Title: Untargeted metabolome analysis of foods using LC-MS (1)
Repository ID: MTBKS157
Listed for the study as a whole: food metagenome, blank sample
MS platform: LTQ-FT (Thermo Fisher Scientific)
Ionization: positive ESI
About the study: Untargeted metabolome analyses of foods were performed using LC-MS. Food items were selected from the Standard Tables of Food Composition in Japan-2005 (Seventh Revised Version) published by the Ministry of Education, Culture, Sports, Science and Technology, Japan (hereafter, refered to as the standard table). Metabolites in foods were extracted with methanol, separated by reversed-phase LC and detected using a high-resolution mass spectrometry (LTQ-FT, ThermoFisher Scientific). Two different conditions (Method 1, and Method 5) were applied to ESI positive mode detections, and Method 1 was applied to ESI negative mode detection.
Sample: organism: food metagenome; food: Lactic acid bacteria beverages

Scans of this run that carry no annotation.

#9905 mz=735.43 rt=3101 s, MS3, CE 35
491.306 1000
570.390 579
326.203 189
717.359 107
425.254 69
227.308 61
552.407 49
471.041 48
453.300 32
542.360 30
689.555 28
374.320 20
245.116 17
299.170 17
501.180 17
265.129 15
445.310 14
226.621 14

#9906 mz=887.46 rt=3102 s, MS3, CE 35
859.579 1000
643.494 776
869.707 636
788.294 441
717.403 358
570.414 300
816.615 292
745.462 231
471.344 225
625.121 198
641.440 197
661.419 177
562.287 168
425.461 158
526.492 156
623.237 156
326.267 151
699.426 149

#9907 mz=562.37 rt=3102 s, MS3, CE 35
534.379 1000
491.311 371
463.188 277
392.286 237
517.409 209
420.270 204
544.429 154
493.347 118
262.262 96
316.196 86
387.325 83
318.190 70
244.880 65
415.268 53
473.153 50
535.214 47
475.490 46
443.282 42

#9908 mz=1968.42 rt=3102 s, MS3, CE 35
1931.786 1000
1937.699 604
1922.621 601
1948.477 433
1954.663 426
1906.491 409
1930.551 297
1963.153 253
1786.361 209
1962.014 208
1965.332 179
1881.234 178
1920.019 149
1801.723 128
1879.893 125
1951.104 115
1958.112 109
1895.100 102

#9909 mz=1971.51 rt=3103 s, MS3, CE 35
1964.893 1000
1810.075 599
1953.931 358
1957.677 357
1967.753 299
1879.227 220
1963.596 205
1932.118 198
1933.842 163
1927.003 154
1891.754 153
1944.109 132
1946.306 128
1871.510 106
1961.586 94
1925.255 88
1938.225 78
1945.517 75

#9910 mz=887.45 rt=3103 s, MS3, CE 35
859.528 1000
643.291 750
869.460 722
717.471 420
816.565 326
661.447 272
788.490 205
641.339 196
528.095 180
471.362 177
562.259 141
745.447 138
488.403 129
542.464 110
544.431 102
389.499 93
425.370 91
572.488 82

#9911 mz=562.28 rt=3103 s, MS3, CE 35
534.339 1000
491.255 508
463.277 288
392.193 225
544.378 160
517.243 159
420.247 145
415.090 88
245.197 74
349.265 62
443.418 57
262.294 53
473.377 51
493.122 49
474.889 29
435.261 29
272.961 26
267.213 26

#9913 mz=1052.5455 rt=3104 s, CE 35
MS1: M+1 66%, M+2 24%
735.389 1000
887.439 514
806.526 281
491.382 195
788.556 149
570.272 119
562.348 64
1034.637 42
869.461 37
859.470 34
471.368 31
542.367 27
717.351 26
641.501 25
643.578 21
425.419 18
326.096 18
770.419 16

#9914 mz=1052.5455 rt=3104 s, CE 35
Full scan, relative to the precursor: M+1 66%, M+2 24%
735.388 1000
736.409 895
888.451 593
887.389 455
806.392 253
807.545 239
491.237 197
570.383 155
492.383 117
788.526 99
1035.589 88
789.536 76
571.444 58
562.329 48
643.428 39
1034.499 39
471.363 38
563.299 33

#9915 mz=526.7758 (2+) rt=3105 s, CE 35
887.468 1000
562.290 747
491.283 691
788.468 301
735.387 284
444.194 217
318.130 100
166.045 65
247.123 59
806.395 56
935.437 39
265.209 35
430.227 34
534.189 26
394.335 24
659.497 18
219.117 18
638.382 17

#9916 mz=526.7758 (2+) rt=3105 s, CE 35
887.498 1000
562.286 852
491.292 727
735.360 341
888.529 338
444.368 321
788.434 247
563.285 162
318.070 159
492.417 134
736.542 92
246.977 90
166.125 87
789.467 73
265.111 56
394.847 46
806.308 43
430.219 35

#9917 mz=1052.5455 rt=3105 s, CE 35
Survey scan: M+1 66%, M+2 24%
736.432 1000
737.357 511
888.497 498
889.550 426
735.434 404
807.441 333
808.571 200
491.307 171
492.354 111
789.440 103
887.632 95
571.334 93
570.374 79
790.429 77
806.417 71
1036.570 66
1035.566 48
563.294 42

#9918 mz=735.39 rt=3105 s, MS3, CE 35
491.395 1000
570.380 817
326.221 255
471.358 131
542.333 124
425.312 116
453.245 94
227.033 66
552.550 65
717.295 64
638.439 40
473.098 23
443.268 18
245.187 16
341.951 13
356.205 12
455.387 11
298.230 10

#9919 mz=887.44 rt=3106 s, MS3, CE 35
869.590 1000
859.509 677
643.329 413
788.371 356
570.341 268
425.409 261
641.461 239
717.521 239
471.230 236
770.489 196
661.314 181
816.463 164
699.292 160
562.283 156
745.307 151
868.966 133
552.291 128
842.627 116

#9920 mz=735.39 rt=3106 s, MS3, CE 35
491.271 1000
570.413 907
326.226 199
542.469 143
471.309 108
227.126 83
453.131 51
425.327 46
638.317 46
717.334 39
552.212 24
298.138 16
473.039 16
265.165 13
455.354 13
245.066 11
376.215 11

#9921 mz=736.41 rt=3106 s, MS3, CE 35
492.290 1000
571.401 810
491.266 707
570.521 662
426.258 195
326.231 189
718.456 172
543.343 133
471.193 112
472.263 107
639.449 102
327.290 99
553.410 95
227.065 86
425.320 85
454.119 76
428.231 66
525.322 65

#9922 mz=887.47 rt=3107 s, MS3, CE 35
859.611 1000
869.543 748
643.417 550
816.446 446
717.526 343
788.535 338
471.235 289
661.488 262
745.492 229
740.556 193
770.353 184
641.313 153
453.258 153
562.437 151
572.397 151
842.454 133
699.465 129
524.482 125

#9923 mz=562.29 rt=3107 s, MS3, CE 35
534.390 1000
491.307 188
463.196 134
392.114 125
544.374 112
517.345 92
349.227 72
420.184 72
415.142 59
262.113 54
435.464 51
245.043 39
443.424 34
475.153 25
273.273 23
268.159 19
318.223 18
223.064 18

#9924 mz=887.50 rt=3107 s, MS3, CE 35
869.501 1000
788.472 611
859.630 557
816.555 511
643.361 417
770.286 382
661.395 256
717.336 233
745.364 231
572.387 178
689.645 171
471.153 167
641.522 144
384.461 125
674.587 124
623.441 118
625.808 112
615.609 112

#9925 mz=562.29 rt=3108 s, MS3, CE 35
534.320 1000
544.438 293
463.266 279
491.230 269
420.216 178
415.191 177
349.098 110
517.379 99
475.387 79
493.371 73
262.297 72
392.379 57
298.130 52
316.235 47
217.323 41
489.324 40
443.103 34
435.412 33

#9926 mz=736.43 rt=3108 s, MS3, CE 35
571.385 1000
492.409 633
491.242 614
326.143 338
570.320 329
472.404 296
454.060 186
471.434 183
474.491 182
327.179 173
718.280 162
227.104 151
639.561 147
552.234 124
426.178 109
542.412 78
265.362 59
543.592 57

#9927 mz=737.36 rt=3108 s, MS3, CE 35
492.377 1000
572.474 545
327.178 382
491.465 360
493.279 360
719.181 333
571.673 296
473.454 231
553.789 208
544.435 192
554.488 182
444.124 172
426.156 154
543.706 137
328.305 133
656.272 97
299.484 96
326.075 89

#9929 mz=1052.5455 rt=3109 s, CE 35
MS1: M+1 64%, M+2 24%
735.386 1000
887.463 484
806.478 238
491.316 200
788.453 113
570.413 108
562.272 74
471.263 40
1034.627 39
326.203 31
859.544 30
638.428 24
641.457 23
542.439 18
473.419 16
572.432 13
869.311 12
770.158 11

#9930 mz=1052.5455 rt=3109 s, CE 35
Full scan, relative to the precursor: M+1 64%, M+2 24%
735.386 1000
736.409 876
888.523 542
887.457 426
806.418 254
807.463 239
491.280 228
570.316 121
788.360 111
571.402 100
492.379 95
789.438 81
1035.611 74
562.320 47
471.395 42
563.249 40
1034.634 37
326.148 37

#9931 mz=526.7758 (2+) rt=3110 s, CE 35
887.441 1000
562.348 718
491.264 613
735.403 256
444.203 238
788.467 236
165.960 74
318.245 72
888.484 65
806.408 57
265.172 34
247.006 27
430.222 25
534.148 21
659.456 21
789.451 20
219.101 19
503.937 19

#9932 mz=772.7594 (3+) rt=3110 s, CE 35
723.055 1000
1973.559 935
630.346 543
1259.638 482
1904.283 451
908.504 348
1991.224 310
1999.860 289
1084.053 283
1057.638 269
1934.499 196
1995.587 158
580.983 147
1952.989 119
1971.165 119
921.604 113
1903.456 110
1912.186 108

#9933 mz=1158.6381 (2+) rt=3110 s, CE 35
1966.752 1000
1259.617 842
1057.648 684
1978.252 215
1981.167 172
1841.846 106
1970.043 103
1962.151 103
1241.730 96
1976.203 94
1906.885 93
682.411 89
1963.182 85
1075.071 80
1949.803 73
1995.176 72
1931.622 72
683.659 69

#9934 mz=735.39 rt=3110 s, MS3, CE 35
491.251 1000
570.330 747
326.119 327
542.306 190
425.340 146
471.362 118
453.135 114
227.099 92
717.392 76
552.403 68
473.343 51
638.333 20
501.279 19
245.246 16
428.306 15
699.591 13
394.125 13
308.313 11

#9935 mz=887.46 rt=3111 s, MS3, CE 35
859.679 1000
643.639 781
869.529 723
788.535 437
570.279 419
625.414 410
471.400 326
717.407 308
425.302 274
816.610 261
859.057 211
661.654 200
562.274 162
842.428 162
379.208 159
745.570 152
453.045 150
473.241 141

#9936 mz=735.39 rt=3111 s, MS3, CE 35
491.331 1000
570.373 851
326.174 305
453.350 160
471.323 117
542.417 109
227.108 75
717.516 70
425.216 60
638.456 45
552.139 32
356.275 29
298.212 25
308.461 15
534.522 14
689.575 12

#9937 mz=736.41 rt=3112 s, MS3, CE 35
492.378 1000
571.419 941
491.351 587
543.513 251
326.255 209
570.369 202
471.215 118
227.011 113
327.212 91
425.403 81
718.709 65
275.260 57
416.762 55
542.319 53
639.507 44
453.267 43
299.079 37
527.408 37

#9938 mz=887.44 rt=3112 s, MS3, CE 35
859.490 1000
869.531 970
643.283 966
788.429 449
570.481 441
816.270 405
842.261 368
562.367 331
471.312 315
526.309 264
542.110 246
488.430 229
625.447 218
425.474 208
661.246 208
623.114 183
717.436 158
658.845 148

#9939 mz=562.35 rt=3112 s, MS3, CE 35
534.338 1000
491.332 344
392.367 239
517.348 165
463.238 122
420.506 119
348.993 114
415.055 99
544.581 95
245.310 88
493.474 58
262.439 53
364.192 39
489.431 38
200.551 32
219.288 25
430.080 23
435.373 23

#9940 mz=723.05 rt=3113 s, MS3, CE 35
630.386 1000
580.927 775
647.399 407
325.583 406
583.567 361
621.496 354
602.418 291
454.124 180
631.592 153
227.839 142

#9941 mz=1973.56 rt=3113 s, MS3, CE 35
1917.053 1000
1957.013 315
1941.914 289
1906.921 282
1960.909 227
1904.280 202
1951.771 179
1851.865 177
1938.565 120
1960.167 95
1935.540 94
1953.821 91
1962.664 86
1924.198 84
1922.432 82
1745.628 82
1919.432 75
1773.965 72

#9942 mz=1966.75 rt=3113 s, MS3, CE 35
1960.901 1000
1894.043 991
1818.648 658
1813.441 648
1949.766 645
1915.525 629
1962.081 524
1963.365 502
1901.039 484
1939.478 468
1800.637 461
1946.461 422
1897.789 412
1910.937 399
1938.157 374
1832.989 371
1913.796 295
1947.593 268

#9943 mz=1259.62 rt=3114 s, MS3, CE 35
1241.674 1000
1242.791 252
1198.036 229
1127.673 221
1224.523 193
690.828 141
1216.134 107
1021.795 107
691.908 106
537.030 96
846.750 93
638.344 92
751.509 82
834.596 77
1148.780 76
933.926 69
381.262 66
622.373 64

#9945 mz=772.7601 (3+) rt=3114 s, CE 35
723.085 1000
630.346 757
1057.563 527
1259.661 466
908.504 348
1996.820 322
1084.100 270
1995.847 184
580.818 170
1964.075 164
1931.723 154
1965.446 140
1959.333 130
583.445 125
921.641 104
475.266 103
1160.685 100
809.550 88

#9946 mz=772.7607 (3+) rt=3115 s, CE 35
1973.302 1000
1983.981 199
1977.100 135
1991.184 118
1906.898 95
1994.101 93
1936.927 80
1966.982 68
1996.706 64
1901.052 56
1979.204 54
1986.273 51
1937.611 40
1992.171 38
1999.640 36
1947.504 36
1950.599 28
1936.198 28

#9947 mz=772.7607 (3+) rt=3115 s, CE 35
723.130 1000
630.435 702
1259.713 445
1057.591 427
1084.265 303
908.447 260
1956.067 153
580.953 130
583.459 119
921.706 116
1260.779 109
475.259 106
1942.403 103
1058.727 102
1964.068 82
1979.583 73
1990.109 72
809.514 71

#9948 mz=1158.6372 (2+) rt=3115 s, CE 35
1259.696 1000
1999.912 735
1057.600 694
1998.365 437
1966.762 263
1992.230 225
1996.257 209
1084.026 173
1964.421 157
1976.235 112
1241.719 103
1957.833 80
1007.547 78
682.646 70
1993.154 67
1841.933 67
1988.381 61
1949.300 56

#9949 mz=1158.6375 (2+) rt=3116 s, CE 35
1954.388 1000
1998.407 619
1008.710 517
1957.424 349
683.400 312
1993.156 302
682.410 265
1977.388 172
1963.611 146
1959.508 135
1007.627 134
1928.702 122
1999.893 104
1941.780 98
1917.777 95
1965.295 91
1988.070 80
1991.052 79

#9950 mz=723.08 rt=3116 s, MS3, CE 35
630.343 1000
580.827 168
621.271 122
326.311 115
583.579 115
690.266 75
582.011 64
535.324 63
647.384 49
490.452 39
516.806 36
531.296 24
626.356 18
657.766 12
585.390 11
682.522 11

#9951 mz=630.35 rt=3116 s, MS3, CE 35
580.882 1000
571.845 214
621.458 190
496.423 180
613.028 93
607.495 92
523.786 89
535.555 75
397.501 70
404.980 62
467.376 59
566.907 57
602.086 54
565.806 52
426.480 50
331.499 45
555.856 38
583.635 34

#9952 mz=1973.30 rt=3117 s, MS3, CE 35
1911.456 1000
1935.260 899
1930.198 850
1957.612 706
1919.167 619
1920.518 504
1924.381 504
1921.794 474
1822.355 460
1963.993 438
1964.655 409
1965.932 376
1955.892 284
1968.637 260
1912.788 249
1932.632 228
1960.588 225
1941.407 193

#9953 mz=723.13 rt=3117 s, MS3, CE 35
630.367 1000
580.793 326
583.669 295
678.876 215
326.357 202
614.655 169
708.603 109
516.883 107
637.651 91
457.247 68
647.081 65
535.472 60
690.385 52
616.286 47
496.408 44
626.619 37
631.624 34
706.798 28

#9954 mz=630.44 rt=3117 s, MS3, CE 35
580.801 1000
581.446 214
621.524 200
612.923 149
531.583 139
535.128 107
516.788 94
564.815 86
572.097 86
496.396 77
622.239 75
325.368 70
417.678 61
440.328 42
582.470 34
566.780 33
295.985 32
478.427 31

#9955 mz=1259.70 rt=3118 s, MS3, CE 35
1241.723 1000
1242.799 707
1224.761 631
1032.652 383
1223.828 258
1198.583 211
537.271 162
733.507 138
1215.823 115
1215.000 113
1181.831 112
947.618 111
1072.783 103
621.945 100
930.699 93
1144.453 90
1127.640 81
891.466 72

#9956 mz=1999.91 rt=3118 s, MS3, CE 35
1979.500 1000
1957.671 758
1955.887 644
1994.850 641
1977.410 558
1954.220 372
1978.566 369
1970.700 366
1967.402 339
1910.752 316
1767.095 306
1952.717 279
1984.310 258
1997.748 219
1988.181 218
1968.919 195
1988.948 182
1945.533 173

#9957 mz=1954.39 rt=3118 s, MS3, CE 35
1946.196 1000
1937.906 665
1930.896 321
1886.974 171
1895.912 96
1891.804 91
1911.594 80
1926.158 62
1938.816 48
1912.558 46
1880.607 46
1924.826 45
1848.255 44
1898.142 42
1856.128 36
1950.305 35
1943.895 34
1948.614 32

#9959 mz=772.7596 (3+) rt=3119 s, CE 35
723.046 1000
1958.530 888
630.347 706
1948.844 606
1057.613 554
1259.628 538
1974.277 494
1939.813 434
1084.046 310
908.561 304
1968.401 203
921.457 136
583.341 117
1950.228 117
1826.153 109
1878.012 106
475.336 101
1987.757 101

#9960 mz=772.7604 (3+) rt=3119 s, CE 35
1950.951 1000
1979.400 824
1998.379 751
1995.643 667
1942.182 472
723.136 428
1987.873 348
1259.709 259
630.474 191
1854.481 180
1946.774 166
1971.292 164
1912.321 162
1937.239 159
1057.505 158
1952.768 142
1931.968 140
1969.613 138

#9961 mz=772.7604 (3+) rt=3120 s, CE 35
723.182 1000
630.428 894
1259.639 425
1057.576 403
908.508 315
1084.297 256
1968.929 197
1260.756 127
580.927 126
583.473 124
475.354 114
1058.610 106
809.464 95
1952.061 93
1989.725 92
1160.630 78
1966.347 75
454.820 69

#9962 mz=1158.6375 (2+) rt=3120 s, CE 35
1259.709 1000
1057.557 677
1990.709 154
1964.003 152
1925.873 113
1963.203 105
1841.916 103
1084.106 95
1980.339 66
682.477 65
1946.761 63
1007.741 61
1241.639 57
1951.331 53
1714.054 48
1009.628 48
1917.874 46
1970.754 44

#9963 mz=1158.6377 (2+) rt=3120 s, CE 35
1966.698 1000
1952.528 530
1972.987 502
1949.586 422
1979.795 299
1981.537 277
1008.622 229
1968.242 219
683.595 217
1009.699 214
682.561 173
1999.027 144
1938.490 140
1957.796 136
1979.066 121
1884.899 96
1992.370 94
1007.585 90

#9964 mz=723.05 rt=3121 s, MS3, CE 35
580.863 1000
630.476 975
454.636 595
571.940 307
535.580 190
621.448 130
496.607 120
689.751 86
326.645 73
692.177 56
639.029 45

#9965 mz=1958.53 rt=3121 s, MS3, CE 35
1864.039 1000
1884.799 495
1946.323 492
1912.266 468
1944.713 332
1924.596 309
1917.611 304
1908.342 273
1827.813 258
1894.932 220
1914.503 188
1929.306 182
1932.600 175
1950.328 170
1858.484 166
1948.206 149
1953.742 118
1907.379 118

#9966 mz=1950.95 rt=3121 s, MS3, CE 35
1933.178 1000
1927.513 812
1913.061 299
1897.304 221
1917.497 164
1921.598 150
1937.370 148
1931.507 127
1943.947 98
1874.557 73
1795.061 52
1935.435 52
1881.974 52
1893.004 51
1901.732 50
1933.952 42
1859.302 35
1851.917 34

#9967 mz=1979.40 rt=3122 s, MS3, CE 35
1974.460 1000
1961.220 420
1956.430 335
1943.178 327
1975.639 318
1916.572 273
1977.836 244
1976.893 210
1960.405 166
1963.052 151
1917.511 129
1915.507 119
1961.995 115
1907.739 110
1900.844 107
1892.872 97
1921.477 91
1945.460 89

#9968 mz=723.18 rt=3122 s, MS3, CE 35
630.268 1000
580.694 255
689.928 185
326.256 158
621.532 129
454.904 125
440.915 117
536.455 106
706.351 105
537.416 101
631.224 99
516.843 98
638.513 98
679.148 90
707.463 84
583.604 80
187.902 58
682.562 57
